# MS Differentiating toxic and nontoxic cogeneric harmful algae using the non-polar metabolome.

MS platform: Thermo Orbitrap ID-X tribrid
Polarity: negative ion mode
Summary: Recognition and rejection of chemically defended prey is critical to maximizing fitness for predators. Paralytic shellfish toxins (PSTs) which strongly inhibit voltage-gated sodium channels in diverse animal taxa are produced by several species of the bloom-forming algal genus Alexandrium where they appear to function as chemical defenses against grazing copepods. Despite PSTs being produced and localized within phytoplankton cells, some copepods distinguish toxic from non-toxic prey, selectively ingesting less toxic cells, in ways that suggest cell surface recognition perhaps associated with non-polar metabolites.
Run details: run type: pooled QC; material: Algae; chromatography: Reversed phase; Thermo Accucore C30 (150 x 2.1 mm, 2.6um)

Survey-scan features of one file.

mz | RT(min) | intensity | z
743.487 | 3.92 | 1.6e7 | 1
632.489 | 3.92 | 3.6e6 | 1
795.527 | 3.93 | 1.5e6 | 1
616.461 | 3.94 | 9.4e6 | 1
746.498 | 3.94 | 1.1e6 | 1
815.532 | 3.95 | 4.2e7 | 1
883.519 | 3.95 | 8.7e5 | 1
1009.611 | 3.96 | 3.0e6 | 1
1632.071 | 3.96 | 8.4e5 | 1
642.477 | 3.99 | 4.8e6 | 1
796.558 | 4.00 | 3.4e6 | 1
821.542 | 4.00 | 3.2e6 | 1
967.508 | 4.00 | 2.0e6 | 1
981.487 | 4.00 | 9.5e5 | 1
469.438 | 4.01 | 3.1e7 | 1
893.877 | 4.01 | 6.0e6 | 1
158.975 | 4.01 | 1.5e6 | -
459.409 | 4.01 | 1.1e6 | 1
583.414 | 4.01 | 8.7e5 | 1
717.495 | 4.01 | 8.7e5 | 1
630.477 | 4.02 | 5.2e6 | 1
841.547 | 4.02 | 1.6e6 | 1
649.449 | 4.02 | 1.2e6 | 1
846.610 | 4.03 | 3.0e6 | 1
821.590 | 4.03 | 1.0e7 | 1
771.527 | 4.03 | 2.2e6 | 1
1025.254 | 4.03 | 9.2e5 | 1
656.493 | 4.04 | 1.2e7 | 1
935.595 | 4.05 | 3.2e6 | 1
741.516 | 4.05 | 1.1e6 | 1
793.514 | 4.08 | 8.5e7 | 1
1588.037 | 4.09 | 9.6e5 | 1
549.527 | 4.10 | 2.4e6 | 1
861.502 | 4.10 | 1.2e6 | 1
701.500 | 4.10 | 1.1e6 | 1
955.508 | 4.10 | 1.1e6 | 1
682.508 | 4.11 | 3.2e6 | 1
579.535 | 4.11 | 2.0e6 | 1
632.489 | 4.12 | 4.9e6 | 1
731.489 | 4.12 | 2.5e6 | 1
527.412 | 4.12 | 9.8e5 | 1
775.497 | 4.13 | 3.6e6 | 1
197.808 | 4.13 | 1.0e6 | -
824.553 | 4.14 | 2.5e6 | 1
564.463 | 4.15 | 1.6e6 | 1
733.503 | 4.15 | 1.0e6 | 1
819.530 | 4.15 | 7.8e6 | 1
822.537 | 4.16 | 1.9e7 | 1
711.516 | 4.16 | 2.6e6 | 1
788.524 | 4.19 | 1.0e6 | 1
932.647 | 4.20 | 1.1e6 | 1
802.605 | 4.21 | 4.8e6 | 1
810.574 | 4.22 | 4.3e6 | 1
745.503 | 4.22 | 2.9e6 | 1
469.438 | 4.22 | 1.0e6 | 1
690.531 | 4.24 | 1.7e6 | 1
688.477 | 4.24 | 9.9e5 | 1
701.480 | 4.24 | 9.2e5 | 1
620.489 | 4.25 | 6.7e6 | 1
832.616 | 4.25 | 8.7e5 | 1
675.465 | 4.26 | 1.5e6 | 1
707.489 | 4.27 | 4.4e6 | 1
865.530 | 4.27 | 2.0e6 | 1
750.500 | 4.27 | 1.6e6 | -
797.542 | 4.27 | 2.2e7 | 1
751.496 | 4.27 | 6.3e6 | 1
563.540 | 4.27 | 8.6e5 | 1
630.477 | 4.27 | 8.4e5 | 1
589.450 | 4.28 | 1.2e6 | 1
552.465 | 4.28 | 1.1e6 | 1
646.505 | 4.29 | 3.6e6 | 1
854.564 | 4.29 | 3.4e6 | 1
688.492 | 4.29 | 1.4e6 | 1
593.551 | 4.29 | 1.0e6 | 1
997.647 | 4.30 | 2.1e6 | 1
670.508 | 4.32 | 4.8e7 | 1
649.552 | 4.32 | 8.5e5 | 1
738.496 | 4.33 | 9.9e5 | 1
747.476 | 4.37 | 1.4e6 | -
933.539 | 4.37 | 1.2e6 | 1
801.512 | 4.38 | 1.0e7 | 1
800.516 | 4.38 | 2.4e6 | -
871.482 | 4.38 | 1.3e6 | 1
757.505 | 4.38 | 2.3e7 | 1
696.524 | 4.38 | 5.1e6 | 1
1470.013 | 4.38 | 3.3e6 | 1
553.494 | 4.39 | 1.2e6 | 1
634.505 | 4.42 | 1.2e8 | 1
588.499 | 4.42 | 1.2e7 | 1
702.492 | 4.42 | 6.9e6 | 1
651.465 | 4.42 | 3.8e6 | 1
650.468 | 4.42 | 9.3e5 | 1
1224.013 | 4.43 | 1.5e6 | 1
660.501 | 4.43 | 9.6e5 | 1
847.558 | 4.45 | 4.7e6 | 1
748.482 | 4.46 | 5.9e6 | 1
985.519 | 4.47 | 1.2e6 | 1
624.476 | 4.48 | 3.8e7 | 1
651.495 | 4.48 | 5.2e6 | 1
1363.042 | 4.48 | 3.1e6 | 1
873.459 | 4.48 | 1.3e6 | 1
798.537 | 4.48 | 9.5e5 | 1
773.534 | 4.49 | 2.8e7 | 1
747.518 | 4.49 | 6.0e6 | 1
873.574 | 4.50 | 1.5e6 | 1
647.444 | 4.50 | 1.2e6 | 1
158.975 | 4.51 | 1.6e6 | -
566.478 | 4.53 | 5.1e6 | 1
872.626 | 4.54 | 1.3e7 | 1
657.473 | 4.54 | 3.7e6 | 1
747.526 | 4.54 | 2.4e6 | 1
875.553 | 4.54 | 8.4e5 | 1
772.594 | 4.55 | 9.1e6 | 1
701.480 | 4.56 | 6.0e6 | 1
700.484 | 4.56 | 1.5e6 | -
1099.272 | 4.56 | 9.6e5 | 1
675.465 | 4.56 | 9.1e5 | 1
693.506 | 4.59 | 1.2e6 | 1
773.542 | 4.60 | 2.6e7 | 1
841.530 | 4.60 | 1.7e6 | 1
622.505 | 4.61 | 2.4e6 | 1
763.514 | 4.61 | 1.0e6 | 1
1110.645 | 4.62 | 3.7e6 | 1
833.579 | 4.64 | 1.5e6 | 1
824.553 | 4.65 | 1.1e6 | 1
666.531 | 4.67 | 1.4e6 | 1
1252.045 | 4.70 | 1.8e6 | 1
648.521 | 4.71 | 7.8e7 | 1
762.498 | 4.71 | 7.7e6 | 1
602.515 | 4.71 | 7.4e6 | 1
716.508 | 4.71 | 7.3e6 | 1
1052.639 | 4.71 | 4.0e6 | 1
638.492 | 4.72 | 1.0e7 | 1
601.449 | 4.72 | 3.5e6 | 1
665.511 | 4.72 | 1.8e6 | 1
600.453 | 4.73 | 8.6e5 | 1
761.534 | 4.74 | 3.0e6 | 1
611.446 | 4.75 | 1.3e6 | 1
949.940 | 4.77 | 7.1e6 | 1
487.441 | 4.77 | 1.3e6 | 1
497.470 | 4.78 | 3.8e7 | 1
799.558 | 4.78 | 2.7e6 | 1
1007.612 | 4.78 | 1.5e6 | 1
787.549 | 4.79 | 6.9e6 | 1
677.480 | 4.80 | 3.1e6 | 1
753.512 | 4.80 | 1.8e6 | 1
1010.694 | 4.80 | 1.2e6 | 1
523.485 | 4.83 | 6.6e6 | 1
821.546 | 4.83 | 1.2e6 | 1
636.521 | 4.83 | 1.0e6 | 1
566.478 | 4.83 | 8.7e5 | 1
703.496 | 4.84 | 1.8e6 | 1
621.582 | 4.85 | 1.0e6 | 1
591.572 | 4.85 | 1.3e6 | 1
835.594 | 4.87 | 3.3e6 | 1
158.975 | 4.95 | 1.7e6 | 1
776.545 | 4.95 | 9.7e5 | 1
653.480 | 4.97 | 1.9e6 | 1
761.534 | 4.97 | 1.2e6 | 1
813.574 | 4.97 | 1.0e6 | 1
802.560 | 4.98 | 5.2e6 | 1
787.550 | 4.99 | 6.4e6 | 1
523.486 | 4.99 | 1.6e6 | 1
753.512 | 5.03 | 8.4e5 | 1
617.482 | 5.06 | 9.8e5 | 1
783.563 | 5.06 | 8.4e5 | 1
703.496 | 5.08 | 3.5e6 | 1
591.572 | 5.08 | 1.0e6 | 1
702.500 | 5.08 | 9.1e5 | -
649.454 | 5.12 | 1.3e6 | 1
729.512 | 5.13 | 8.7e5 | 1
1012.710 | 5.18 | 2.3e6 | 1
691.563 | 5.18 | 1.1e6 | 1
717.579 | 5.22 | 1.1e7 | 1
950.673 | 5.24 | 1.3e7 | 1
581.526 | 5.24 | 1.1e7 | 1
679.496 | 5.24 | 7.7e6 | 1
678.500 | 5.24 | 2.0e6 | -
665.500 | 5.24 | 8.8e5 | 1
775.550 | 5.25 | 1.6e6 | 1
1035.643 | 5.25 | 1.2e6 | 1
635.489 | 5.25 | 1.0e6 | 1
668.547 | 5.26 | 7.9e6 | 1
826.569 | 5.27 | 1.0e6 | 1
790.561 | 5.28 | 2.2e6 | 1
1544.022 | 5.28 | 1.3e6 | 1
953.528 | 5.29 | 1.3e8 | 1
943.501 | 5.30 | 9.4e5 | 1
1862.060 | 5.31 | 7.7e6 | 1
1021.517 | 5.32 | 2.8e6 | 1
1067.507 | 5.32 | 1.4e6 | 1
816.576 | 5.33 | 7.9e6 | 1
1594.036 | 5.36 | 2.2e6 | 1
608.526 | 5.37 | 5.2e6 | 1
717.579 | 5.37 | 1.3e6 | 1
570.510 | 5.38 | 2.7e6 | 1
729.512 | 5.39 | 8.8e6 | 1
685.505 | 5.39 | 4.0e6 | 1
675.476 | 5.39 | 1.2e6 | 1
797.500 | 5.39 | 1.1e6 | 1
728.516 | 5.40 | 2.2e6 | -
158.975 | 5.40 | 1.7e6 | 1
626.536 | 5.40 | 1.0e6 | 1
1610.031 | 5.41 | 2.5e6 | 1
969.523 | 5.42 | 7.8e7 | 1
801.574 | 5.44 | 8.7e6 | 1
1636.047 | 5.44 | 1.4e6 | 1
1291.884 | 5.45 | 4.0e6 | 1
983.539 | 5.45 | 1.8e6 | 1
711.521 | 5.45 | 3.0e6 | 1
967.545 | 5.46 | 1.2e7 | 1
701.492 | 5.46 | 1.0e6 | 1
1289.905 | 5.46 | 9.1e5 | 1
755.528 | 5.49 | 5.3e6 | 1
951.514 | 5.49 | 2.7e6 | 1
754.531 | 5.49 | 1.4e6 | -
837.568 | 5.50 | 2.5e6 | 1
790.561 | 5.53 | 1.1e6 | 1
816.576 | 5.57 | 7.7e6 | 1
731.594 | 5.58 | 2.1e6 | 1
801.565 | 5.58 | 1.0e6 | 1
967.544 | 5.59 | 5.8e6 | 1
629.480 | 5.60 | 5.0e6 | 1
628.484 | 5.60 | 1.3e6 | 1
953.529 | 5.60 | 1.1e6 | 1
952.688 | 5.65 | 2.8e7 | 1
682.563 | 5.65 | 2.9e6 | 1
1020.676 | 5.65 | 1.5e6 | 1
655.496 | 5.66 | 4.9e6 | 1
654.500 | 5.66 | 1.2e6 | -
525.501 | 5.68 | 1.6e7 | 1
830.592 | 5.69 | 8.5e5 | 1
551.517 | 5.69 | 2.3e6 | 1
1006.003 | 5.69 | 9.2e5 | 1
515.472 | 5.70 | 9.5e5 | 1
893.508 | 5.71 | 3.0e6 | 1
1464.042 | 5.71 | 1.4e6 | 1
777.600 | 5.71 | 9.1e5 | 1
158.975 | 5.74 | 1.3e6 | -
1922.081 | 5.76 | 7.3e6 | 1
973.512 | 5.76 | 9.1e5 | 1
983.539 | 5.77 | 7.0e7 | 1
986.540 | 5.77 | 4.4e6 | 1
1097.517 | 5.77 | 3.7e6 | 1
1051.527 | 5.78 | 6.2e6 | 1
724.519 | 5.81 | 9.6e5 | 1
610.541 | 5.82 | 3.3e6 | 1
731.594 | 5.82 | 1.3e6 | 1
749.499 | 5.85 | 1.1e6 | 1
681.512 | 5.87 | 3.0e6 | 1
1018.530 | 5.89 | 2.8e6 | 1
158.975 | 5.91 | 1.8e6 | 1
909.503 | 5.96 | 2.0e6 | 1
995.576 | 6.03 | 3.0e6 | 1
717.548 | 6.03 | 9.0e5 | 1
612.557 | 6.13 | 2.8e7 | 1
602.528 | 6.13 | 2.0e6 | 1
680.544 | 6.14 | 5.1e6 | 1
726.535 | 6.14 | 3.8e6 | 1
1579.131 | 6.15 | 1.5e6 | 1
830.592 | 6.16 | 1.5e6 | 1
609.557 | 6.18 | 6.2e6 | 1
1011.570 | 6.19 | 8.2e7 | 1
1079.559 | 6.19 | 5.5e6 | 1
1978.143 | 6.19 | 4.8e6 | 1
1125.549 | 6.20 | 2.5e6 | 1
1047.682 | 6.26 | 1.2e6 | 1
928.689 | 6.28 | 3.4e6 | 1
987.490 | 6.31 | 2.2e7 | 1
1003.485 | 6.31 | 2.4e6 | 1
1055.478 | 6.31 | 2.2e6 | 1
757.543 | 6.35 | 1.1e6 | 1
745.610 | 6.37 | 1.0e6 | 1
1079.559 | 6.41 | 1.8e6 | 1
1978.142 | 6.41 | 1.6e6 | 1
1073.698 | 6.42 | 2.7e6 | 1
1011.570 | 6.44 | 6.3e7 | 1
725.499 | 6.44 | 9.6e5 | 1
657.512 | 6.45 | 4.9e6 | 1
158.975 | 6.45 | 8.9e5 | -
1075.713 | 6.46 | 1.7e6 | 1
656.515 | 6.46 | 1.1e6 | -
639.520 | 6.49 | 1.0e6 | 1
553.531 | 6.50 | 1.6e7 | 1
683.527 | 6.50 | 8.8e6 | 1
682.531 | 6.50 | 2.2e6 | -
1001.506 | 6.50 | 1.0e6 | 1
775.646 | 6.51 | 1.7e6 | 1
875.677 | 6.51 | 9.7e5 | 1
579.547 | 6.52 | 2.8e6 | 1
1016.741 | 6.52 | 5.7e6 | 1
917.631 | 6.52 | 3.5e6 | 1
709.543 | 6.52 | 1.2e6 | 1
675.666 | 6.53 | 1.1e6 | 1
623.573 | 6.53 | 8.7e5 | 1
1281.832 | 6.54 | 1.0e6 | 1
1017.501 | 6.55 | 2.1e6 | 1
1097.731 | 6.56 | 3.4e6 | 1
1336.766 | 6.56 | 1.4e6 | 1
954.704 | 6.58 | 6.2e6 | 1
1175.745 | 6.64 | 2.4e6 | 1
1350.781 | 6.64 | 2.5e6 | 1
1078.720 | 6.65 | 1.5e6 | 1
1256.809 | 6.66 | 9.0e5 | 1
1075.713 | 6.67 | 4.4e7 | 1
1143.701 | 6.67 | 1.0e6 | 1
1101.729 | 6.68 | 1.5e6 | 1
975.682 | 6.70 | 9.2e5 | 1
956.719 | 6.73 | 4.6e7 | 1
1024.708 | 6.73 | 1.3e6 | 1
1868.444 | 6.73 | 9.6e5 | 1
1270.824 | 6.73 | 9.5e5 | 1
637.589 | 6.74 | 7.3e6 | 1
1099.747 | 6.75 | 1.2e6 | 1
1075.746 | 6.76 | 3.3e6 | 1
901.549 | 6.76 | 1.1e6 | 1
1125.762 | 6.82 | 1.8e7 | 1
1151.778 | 6.83 | 1.8e6 | 1
803.677 | 6.83 | 1.4e6 | 1
1025.731 | 6.84 | 4.0e6 | 1
685.543 | 6.84 | 2.9e6 | 1
581.562 | 6.85 | 2.4e6 | 1
1051.746 | 6.86 | 1.8e6 | 1
1045.532 | 6.86 | 1.4e6 | 1
1103.744 | 6.87 | 1.3e7 | 1
1027.725 | 6.88 | 1.0e6 | 1
1129.760 | 6.88 | 8.8e5 | 1
1003.713 | 6.89 | 3.2e6 | 1
1236.873 | 6.94 | 1.2e6 | 1
884.720 | 6.97 | 1.3e6 | 1
1066.806 | 7.01 | 1.5e6 | 1
1053.762 | 7.03 | 6.8e6 | 1
1079.777 | 7.05 | 5.6e6 | 1
654.604 | 7.05 | 8.5e5 | 1
1205.825 | 7.07 | 2.6e6 | 1
1054.806 | 7.08 | 1.1e6 | 1
1080.822 | 7.09 | 1.9e6 | 1
1031.744 | 7.09 | 1.8e6 | 1
831.636 | 7.09 | 1.2e6 | 1
1094.838 | 7.15 | 1.6e6 | 1
1094.838 | 7.29 | 1.1e6 | 1
1383.928 | 7.33 | 1.0e6 | 1
1547.998 | 7.45 | 2.4e6 | 1
1385.943 | 7.49 | 8.1e6 | 1
1413.975 | 7.71 | 2.1e6 | 1
299.099 | 8.89 | 8.9e5 | 1
248.961 | 8.93 | 9.7e5 | -
452.923 | 11.74 | 1.7e6 | 1
724.872 | 11.74 | 1.5e6 | -
656.885 | 11.74 | 1.5e6 | 1
792.860 | 11.74 | 1.3e6 | 1
860.848 | 11.74 | 1.0e6 | 1
588.897 | 11.75 | 1.6e6 | 1
316.948 | 11.75 | 1.1e6 | 1
248.961 | 11.75 | 9.5e5 | 1
520.911 | 11.76 | 1.6e6 | -
384.935 | 11.76 | 1.1e6 | 1
158.975 | 11.84 | 8.9e5 | 1
